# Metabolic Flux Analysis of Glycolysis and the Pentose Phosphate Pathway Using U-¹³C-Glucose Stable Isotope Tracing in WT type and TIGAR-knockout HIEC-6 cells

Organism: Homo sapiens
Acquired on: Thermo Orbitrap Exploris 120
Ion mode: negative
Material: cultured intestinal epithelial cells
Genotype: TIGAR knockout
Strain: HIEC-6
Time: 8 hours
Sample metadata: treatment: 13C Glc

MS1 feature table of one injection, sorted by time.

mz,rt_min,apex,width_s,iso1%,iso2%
332.040,4.76,1.2e6,5,-,-
651.178,4.76,5.7e5,2,27,36
380.105,4.76,3.3e5,4,-,-
383.169,4.76,2.4e5,2,-,-
280.003,4.76,2.4e5,3,-,-
623.260,4.76,2.3e5,2,24,-
641.091,4.76,2.1e5,48,-,-
402.087,4.76,1.9e5,4,-,-
236.971,4.76,1.3e6,1,-,-
217.096,4.76,1.1e6,3,-,-
617.240,4.76,5.2e5,2,22,-
657.198,4.76,3.6e5,2,28,41
478.077,4.76,2.7e5,2,35,-
497.044,4.76,2.0e5,4,-,-
460.155,4.77,6.2e5,2,16,-
114.949,4.77,5.4e5,16,-,-
466.175,4.77,3.6e5,3,-,-
318.028,4.77,3.3e5,3,-,-
462.108,4.77,3.1e5,4,-,-
356.017,4.77,1.9e5,4,-,-
172.109,4.77,1.2e6,1,-,-
570.255,4.77,5.9e5,2,11,-
159.939,4.78,5.4e5,9,-,-
389.126,4.78,2.4e5,2,-,-
416.145,4.78,2.2e5,2,-,-
192.911,4.79,6.7e5,1,-,-
203.023,4.79,2.2e5,7,-,-
136.892,4.80,1.0e6,4,-,-
305.023,4.81,5.7e5,15,-,-
223.020,4.81,3.9e5,15,-,-
74.025,4.81,2.4e5,3,-,-
176.895,4.81,6.2e5,5,-,-
116.927,4.81,3.3e5,3,-,-
317.977,4.82,3.5e5,18,-,-
192.911,4.82,8.3e5,1,-,-
469.029,4.82,2.0e5,15,-,-
237.953,4.82,1.9e5,20,-,-
551.032,4.82,1.8e5,10,24,-
114.934,4.83,7.2e5,15,-,-
118.927,4.83,4.0e5,6,-,-
399.980,4.83,3.0e5,16,8,-
136.892,4.83,1.0e6,3,-,-
194.909,4.83,2.8e5,1,-,-
190.986,4.83,2.3e5,12,-,-
387.026,4.84,3.6e5,15,14,-
253.086,4.84,3.4e5,3,12,-
192.911,4.85,8.5e5,1,-,-
176.896,4.85,5.6e5,1,-,-
191.984,4.85,7.0e5,20,-,-
398.982,4.85,2.7e5,15,-,-
238.969,4.86,2.5e5,38,-,-
316.979,4.86,1.9e5,15,-,-
117.929,4.87,1.3e6,2,-,-
192.911,4.87,7.1e5,2,-,-
85.004,4.88,2.1e5,12,-,-
168.989,4.88,4.8e5,8,-,-
481.983,4.89,5.0e5,15,-,-
135.895,4.89,3.8e5,10,-,-
480.985,4.90,3.2e5,15,-,-
190.986,4.91,2.4e5,6,-,-
99.926,4.92,3.2e5,2,-,-
203.023,4.92,2.6e5,8,-,-
132.900,4.94,2.2e5,11,-,-
193.065,4.94,1.9e5,3,-,-
136.892,4.94,1.2e6,5,-,-
192.911,4.94,7.7e5,3,-,-
118.927,4.94,3.9e5,7,-,-
292.080,4.95,6.4e5,2,-,-
286.060,4.95,3.1e5,2,11,-
168.025,4.95,2.9e5,2,-,-
203.023,4.95,2.6e5,1,14,-
99.926,4.96,3.5e5,2,-,-
158.939,4.97,1.7e6,5,-,-
190.986,4.97,2.6e5,2,-,-
203.023,4.97,2.9e5,1,-,-
136.892,5.00,1.3e6,4,-,-
190.986,5.00,2.6e5,10,-,-
203.023,5.01,3.1e5,2,-,-
158.939,5.02,1.9e6,2,-,-
117.929,5.03,1.6e6,2,-,-
136.892,5.03,1.6e6,5,-,-
192.911,5.03,8.3e5,6,-,-
114.934,5.03,7.1e5,5,-,-
176.895,5.03,6.7e5,4,-,-
304.979,5.03,5.0e5,32,-,-
99.926,5.03,3.8e5,18,-,-
78.959,5.03,2.1e5,8,-,-
118.927,5.03,4.0e5,5,-,-
135.895,5.04,5.3e5,9,-,-
296.052,5.04,1.1e6,3,7,-
330.987,5.04,4.9e5,3,-,-
329.990,5.04,2.8e5,3,-,-
352.969,5.04,2.3e5,3,-,-
353.967,5.04,2.0e5,2,-,-
195.051,5.04,1.9e5,3,-,-
451.086,5.05,1.7e6,2,11,3
299.026,5.05,1.1e6,2,5,-
140.012,5.05,1.1e6,2,-,-
152.996,5.05,8.0e5,2,-,-
568.205,5.05,6.8e5,2,8,-
